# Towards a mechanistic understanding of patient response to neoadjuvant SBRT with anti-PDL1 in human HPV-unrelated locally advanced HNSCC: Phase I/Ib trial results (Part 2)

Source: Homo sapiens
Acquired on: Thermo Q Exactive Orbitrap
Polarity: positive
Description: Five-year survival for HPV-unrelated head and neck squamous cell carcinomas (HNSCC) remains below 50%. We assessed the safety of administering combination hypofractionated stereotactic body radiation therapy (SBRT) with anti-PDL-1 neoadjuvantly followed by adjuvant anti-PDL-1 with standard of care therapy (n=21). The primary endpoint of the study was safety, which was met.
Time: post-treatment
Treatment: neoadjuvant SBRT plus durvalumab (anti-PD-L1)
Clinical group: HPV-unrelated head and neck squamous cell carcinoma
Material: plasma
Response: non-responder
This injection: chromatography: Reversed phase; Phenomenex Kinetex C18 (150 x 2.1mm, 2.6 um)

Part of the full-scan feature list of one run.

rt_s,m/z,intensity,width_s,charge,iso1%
119,227.164,6.1e4,1,-,-
119,282.279,3.2e4,2,-,-
119,144.941,2.6e4,2,-,-
119,143.974,2.2e4,3,-,-
119,716.521,1.9e4,4,-,-
119,773.588,1.9e4,3,-,-
119,691.566,1.3e4,2,-,-
119,225.999,9.1e4,2,-,-
119,423.288,5.9e4,2,-,-
119,743.577,2.3e4,3,-,-
119,733.613,2.0e4,2,-,-
119,99.080,1.7e4,2,-,-
120,304.299,3.8e5,2,1,24
120,480.344,2.1e5,2,1,28
120,398.326,1.8e5,1,1,29
120,258.279,1.5e5,1,1,16
120,807.572,1.2e5,5,-,-
120,277.128,6.3e4,1,-,-
120,295.226,3.2e4,2,-,-
120,125.096,2.7e4,2,-,-
120,144.934,2.2e4,2,-,-
120,763.596,1.7e4,3,-,-
120,835.602,1.6e4,6,-,-
120,773.651,1.4e4,4,-,-
120,331.247,5.1e4,1,-,-
120,145.031,2.1e4,2,-,-
120,352.224,2.0e4,2,-,-
120,774.598,1.5e4,3,-,-
120,163.112,2.6e4,3,-,-
121,256.299,6.0e4,1,-,-
121,272.258,5.8e4,1,-,-
121,548.370,2.9e4,2,-,-
121,136.022,2.5e4,3,-,-
121,800.670,1.4e4,3,-,-
122,228.195,2.9e5,2,1,17
122,250.177,2.4e4,2,-,-
122,770.566,7.5e3,4,-,-
122,575.254,2.0e4,2,-,-
123,400.341,2.0e5,2,1,20
123,167.085,1.8e5,2,-,-
